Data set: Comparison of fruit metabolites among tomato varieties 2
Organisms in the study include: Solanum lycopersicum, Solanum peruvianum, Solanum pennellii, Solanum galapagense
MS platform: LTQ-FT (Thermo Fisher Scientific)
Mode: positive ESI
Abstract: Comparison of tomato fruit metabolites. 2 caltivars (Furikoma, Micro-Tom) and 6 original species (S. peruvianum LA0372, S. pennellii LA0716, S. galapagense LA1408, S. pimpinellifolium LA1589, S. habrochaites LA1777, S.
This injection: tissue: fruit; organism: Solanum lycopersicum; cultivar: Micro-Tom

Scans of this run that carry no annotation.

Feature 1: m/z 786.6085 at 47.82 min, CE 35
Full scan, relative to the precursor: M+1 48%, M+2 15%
strong (>30%): 553.6569
medium (5-30%): 313.2034 337.3232 502.3105 504.2831 522.5043 554.9091 601.1339 644.3084 645.4915 658.4333 768.4236
weak (<5%): 575.3831 769.2644

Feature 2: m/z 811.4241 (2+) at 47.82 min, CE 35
strong (>30%): 680.2341 736.7592 737.4798
medium (5-30%): 666.2496 681.1165 722.7739 788.4639 793.6916 802.1027 1066.5757 1164.4861 1165.5549 1166.6025 1222.5522

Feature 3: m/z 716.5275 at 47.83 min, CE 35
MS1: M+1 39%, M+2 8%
strong (>30%): 575.4070

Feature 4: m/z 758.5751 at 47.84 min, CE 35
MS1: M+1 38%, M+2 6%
strong (>30%): 478.4713 496.5175 502.4267 573.5676
medium (5-30%): 356.9467 367.1758 465.1737 479.3886 492.6616 553.8729 575.2814 660.2582 687.9772 712.6594

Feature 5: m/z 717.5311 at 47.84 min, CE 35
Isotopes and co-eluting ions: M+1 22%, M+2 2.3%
strong (>30%): 576.5017
medium (5-30%): 575.8535

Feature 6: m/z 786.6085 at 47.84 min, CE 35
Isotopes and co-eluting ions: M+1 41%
strong (>30%): 504.3363 506.3721 522.3979 553.2757 554.1735 644.9816 768.2491
medium (5-30%): 502.4709 524.6426 575.2521 601.3441 645.6190 736.3661 772.0533

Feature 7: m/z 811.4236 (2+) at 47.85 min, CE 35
strong (>30%): 680.3854 736.7919 737.4601
medium (5-30%): 666.2321 667.1272 723.0761 788.4173 789.1357 793.5241 1066.4612 1164.6458 1165.5414 1166.4661 1222.5020

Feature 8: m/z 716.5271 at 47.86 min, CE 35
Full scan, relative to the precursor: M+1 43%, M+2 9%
strong (>30%): 575.4029

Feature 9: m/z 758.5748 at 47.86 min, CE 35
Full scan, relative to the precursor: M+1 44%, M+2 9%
strong (>30%): 478.4319 496.4045 502.5232
medium (5-30%): 461.0784 573.7033 574.8323 575.7741 617.2057 629.3768 699.5885 721.7025 727.1591 736.5201 740.3488

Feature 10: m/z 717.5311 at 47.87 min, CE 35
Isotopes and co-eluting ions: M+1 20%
strong (>30%): 576.3539

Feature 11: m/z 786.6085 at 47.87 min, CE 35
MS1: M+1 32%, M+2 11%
strong (>30%): 553.4030
medium (5-30%): 502.4175 503.7736 504.4962 522.2617 524.6514 554.4484 601.4152 644.4397 645.5722 658.3596 695.9648 707.3106 776.8915

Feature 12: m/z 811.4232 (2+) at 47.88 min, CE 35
strong (>30%): 680.2659 736.7602 737.4875
medium (5-30%): 666.2418 680.9797 722.9059 788.3162 789.0931 793.9526 1066.5428 1164.6277 1165.5664 1166.6006 1222.4730

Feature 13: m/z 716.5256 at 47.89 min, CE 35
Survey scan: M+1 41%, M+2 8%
strong (>30%): 575.4074

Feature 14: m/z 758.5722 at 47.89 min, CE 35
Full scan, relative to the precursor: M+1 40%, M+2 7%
strong (>30%): 478.3579 496.2732 502.3849 553.3770 596.5391 685.7871
medium (5-30%): 479.2656 522.6121 573.4769 589.8218 616.4755 617.2677 683.4734 740.6242

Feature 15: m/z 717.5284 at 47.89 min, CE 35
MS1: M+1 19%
strong (>30%): 576.3393

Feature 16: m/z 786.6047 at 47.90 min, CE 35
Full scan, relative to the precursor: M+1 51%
strong (>30%): 504.3176 553.5010 575.3873 601.5605 645.4587
medium (5-30%): 337.1885 502.2858 505.2938 547.7083 573.6465 646.3671 740.1515 750.7774 751.5712

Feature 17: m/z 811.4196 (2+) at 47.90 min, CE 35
strong (>30%): 680.3906 736.8223
medium (5-30%): 666.4287 722.9769 727.9490 737.6148 788.5445 793.5385 1066.4910 1164.5649 1165.5305 1166.5746 1221.7933 1222.5347

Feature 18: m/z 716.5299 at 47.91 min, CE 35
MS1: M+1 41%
strong (>30%): 575.3972

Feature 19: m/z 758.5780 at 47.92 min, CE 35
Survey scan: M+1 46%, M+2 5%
strong (>30%): 478.3839 496.2902 502.2273 740.2020
medium (5-30%): 419.1581 501.0468 573.3879 575.3560 607.4792 617.3430 629.7752 711.7132 713.6926 726.4644

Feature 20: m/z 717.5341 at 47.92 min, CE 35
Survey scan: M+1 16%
strong (>30%): 576.4560
medium (5-30%): 575.6791

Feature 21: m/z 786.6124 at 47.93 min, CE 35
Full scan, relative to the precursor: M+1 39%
strong (>30%): 553.4471 601.5504
medium (5-30%): 503.7698 504.5070 522.3753 524.3101 548.1122 555.0718 575.4572 603.7997 679.9083 740.5045 754.7764 768.6267

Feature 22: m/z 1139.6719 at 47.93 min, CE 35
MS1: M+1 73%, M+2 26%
strong (>30%): 1081.5366 1121.6008
weak (<5%): 1010.4338 1053.5161 1082.6547

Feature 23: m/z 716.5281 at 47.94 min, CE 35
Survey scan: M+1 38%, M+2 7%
strong (>30%): 575.4429

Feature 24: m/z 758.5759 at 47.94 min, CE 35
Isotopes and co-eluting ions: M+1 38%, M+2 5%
strong (>30%): 478.4066 496.3799 502.3607 617.3322 739.4718
medium (5-30%): 501.3871 504.1177 520.7072 523.1993 575.6061 677.2884 714.3857 718.5948 736.8353

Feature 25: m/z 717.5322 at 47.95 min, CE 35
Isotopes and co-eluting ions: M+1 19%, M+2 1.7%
strong (>30%): 576.3278

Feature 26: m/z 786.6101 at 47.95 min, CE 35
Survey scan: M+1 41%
strong (>30%): 504.4943 553.7021
medium (5-30%): 502.2693 503.6602 522.5139 548.3551 601.2398 643.5565 644.5021 645.5479 709.5105 739.6046 750.2816 768.4236

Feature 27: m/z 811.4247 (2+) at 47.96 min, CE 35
strong (>30%): 680.4761 736.7653 737.4573
medium (5-30%): 666.2294 679.8456 722.8809 728.1229 788.5693 793.9343 1066.5345 1164.4927 1165.5073 1166.4705 1222.5747

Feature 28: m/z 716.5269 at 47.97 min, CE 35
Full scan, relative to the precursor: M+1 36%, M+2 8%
strong (>30%): 575.4148

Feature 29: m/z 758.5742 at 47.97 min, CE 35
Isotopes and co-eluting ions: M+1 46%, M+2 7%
strong (>30%): 478.1529 496.4163 502.3572 573.5549 592.9747
medium (5-30%): 259.2317 417.2283 480.3829 521.0880 530.4530 576.5375 601.3655 617.7962 708.0795

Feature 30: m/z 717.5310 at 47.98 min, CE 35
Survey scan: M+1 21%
strong (>30%): 576.5748
medium (5-30%): 575.7118

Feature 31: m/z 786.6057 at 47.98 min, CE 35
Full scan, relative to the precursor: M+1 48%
strong (>30%): 548.2488 553.6238 644.6600
medium (5-30%): 388.3548 504.5051 522.2776 554.4446 575.4327 601.5681 603.6384 606.4099 645.5424 767.8288 768.6160

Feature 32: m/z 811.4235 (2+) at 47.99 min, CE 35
strong (>30%): 680.2281 736.9895
medium (5-30%): 666.2165 680.9718 722.7827 788.5464 793.9853 1066.4591 1164.5999 1165.5527 1222.5245
weak (<5%): 728.1021 1065.3361 1166.4907

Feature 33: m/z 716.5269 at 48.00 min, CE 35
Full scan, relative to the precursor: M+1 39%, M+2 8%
strong (>30%): 575.4056

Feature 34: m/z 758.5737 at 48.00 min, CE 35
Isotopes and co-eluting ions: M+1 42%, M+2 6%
strong (>30%): 496.5931 502.0941 573.4462
medium (5-30%): 503.2841 509.0443 575.3566 617.7348 660.6904 700.7786 727.0867 731.0076 735.4394 739.4818 740.4057

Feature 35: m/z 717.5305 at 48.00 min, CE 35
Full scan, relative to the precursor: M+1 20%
strong (>30%): 576.3542

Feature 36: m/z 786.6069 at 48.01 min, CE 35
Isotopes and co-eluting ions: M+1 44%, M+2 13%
strong (>30%): 553.8675
medium (5-30%): 311.6776 502.4975 504.3568 506.2902 522.2780 548.0388 575.4343 601.4555 645.4770 706.6909 715.9824 764.1552 768.3630

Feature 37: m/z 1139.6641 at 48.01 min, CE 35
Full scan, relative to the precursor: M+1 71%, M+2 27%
strong (>30%): 1081.4858 1121.5242
weak (<5%): 1010.5062 1053.4823 1082.4961 1111.5581

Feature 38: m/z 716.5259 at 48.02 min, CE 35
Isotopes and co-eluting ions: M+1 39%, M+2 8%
strong (>30%): 575.4626

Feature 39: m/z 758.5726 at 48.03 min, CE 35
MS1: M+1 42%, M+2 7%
strong (>30%): 478.5150 496.1241 502.4496
medium (5-30%): 455.4853 573.3240 575.5692 595.1740 596.1037 615.2697 618.8973 629.5817 714.0869 722.4998 740.3893

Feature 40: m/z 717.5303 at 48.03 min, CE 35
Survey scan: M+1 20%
strong (>30%): 576.4810
medium (5-30%): 575.6673

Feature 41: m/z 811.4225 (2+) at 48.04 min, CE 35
strong (>30%): 680.5433 736.7835 737.4806
medium (5-30%): 665.7553 666.6232 679.9013 722.7687 788.4786 793.6429 1066.4082 1164.5525 1165.5505 1166.5283 1222.5465

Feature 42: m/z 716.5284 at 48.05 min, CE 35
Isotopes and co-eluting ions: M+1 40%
strong (>30%): 575.4001

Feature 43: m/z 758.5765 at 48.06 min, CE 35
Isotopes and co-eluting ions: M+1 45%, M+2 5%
strong (>30%): 478.4063 496.3731 502.2493 573.2281
medium (5-30%): 484.0864 505.4435 575.6332 616.6013 617.9593 698.9858 713.4184 714.5117 728.7939 740.0688

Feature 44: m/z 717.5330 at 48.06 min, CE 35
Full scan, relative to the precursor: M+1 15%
strong (>30%): 576.4520
medium (5-30%): 575.5686

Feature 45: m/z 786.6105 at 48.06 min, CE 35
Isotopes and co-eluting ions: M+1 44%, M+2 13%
strong (>30%): 504.5911 547.8487 553.5431
medium (5-30%): 502.2615 505.2932 522.4585 554.3862 570.9311 575.6349 601.0778 601.9439 645.3978 740.4678 768.4221

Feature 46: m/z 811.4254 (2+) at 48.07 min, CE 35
strong (>30%): 680.2198 736.7783 737.4609
medium (5-30%): 666.2798 680.9897 722.7507 723.4733 728.5816 788.5305 793.6137 1066.5000 1164.5591 1165.5388 1222.5109

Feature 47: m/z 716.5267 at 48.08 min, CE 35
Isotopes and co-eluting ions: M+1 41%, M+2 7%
strong (>30%): 575.4952

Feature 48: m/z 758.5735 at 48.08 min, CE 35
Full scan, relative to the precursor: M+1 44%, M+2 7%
strong (>30%): 478.3759 496.4596 502.3071 573.4670 575.5882 669.1940
medium (5-30%): 315.3762 326.9651 479.4763 560.1113 591.4996 602.6796 617.6457 712.5660

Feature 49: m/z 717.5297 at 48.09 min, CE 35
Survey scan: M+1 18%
strong (>30%): 575.9628 576.6122

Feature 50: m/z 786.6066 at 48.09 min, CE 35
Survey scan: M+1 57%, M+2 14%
strong (>30%): 553.7047
medium (5-30%): 388.3874 502.1781 504.2488 548.1396 645.5707 657.9103 714.9842 768.3207
weak (<5%): 506.3591 554.3465 601.3515 603.6782 644.4802

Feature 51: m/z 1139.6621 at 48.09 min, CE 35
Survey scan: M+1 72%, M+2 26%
strong (>30%): 1081.5394 1121.5818
weak (<5%): 914.4481 1010.4968 1053.4999 1082.6582 1111.7012

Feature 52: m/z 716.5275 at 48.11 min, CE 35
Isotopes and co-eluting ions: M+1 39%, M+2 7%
strong (>30%): 575.4398

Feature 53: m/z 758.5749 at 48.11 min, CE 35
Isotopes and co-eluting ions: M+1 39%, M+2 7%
strong (>30%): 478.4136 496.3871 502.4573 617.4890 630.0267
medium (5-30%): 280.8893 305.1187 319.0800 561.7491 573.6840 595.4655 660.5544 735.7964 740.1268

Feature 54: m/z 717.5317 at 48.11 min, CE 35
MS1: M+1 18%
strong (>30%): 576.4673
medium (5-30%): 575.6951

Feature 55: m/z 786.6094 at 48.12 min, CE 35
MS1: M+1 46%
strong (>30%): 504.4415 553.8665 645.4684 767.8762
medium (5-30%): 508.5814 522.4909 548.0356 575.6458 601.3257 638.8884 703.6915 732.6008 740.6105 768.5914

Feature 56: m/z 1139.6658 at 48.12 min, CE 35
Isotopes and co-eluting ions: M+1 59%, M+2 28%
strong (>30%): 1081.5646 1121.5630
weak (<5%): 1010.4062 1082.5996

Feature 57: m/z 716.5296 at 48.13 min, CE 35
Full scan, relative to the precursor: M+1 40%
strong (>30%): 575.4125

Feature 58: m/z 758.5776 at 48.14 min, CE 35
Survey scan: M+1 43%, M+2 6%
strong (>30%): 478.2130 496.4058 502.3505
medium (5-30%): 327.2925 365.2188 460.6589 520.0110 573.6127 616.4167 617.1769 685.4031 726.0410 739.1638 740.5139

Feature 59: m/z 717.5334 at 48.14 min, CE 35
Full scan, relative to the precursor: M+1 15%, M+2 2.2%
strong (>30%): 576.3405

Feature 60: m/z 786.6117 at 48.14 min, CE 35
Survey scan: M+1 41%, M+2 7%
strong (>30%): 553.4252 554.2645
medium (5-30%): 505.3317 522.2733 524.4310 547.3143 601.4260 603.2596 638.0673 642.3246 645.3038 645.9744 649.6030 768.5535
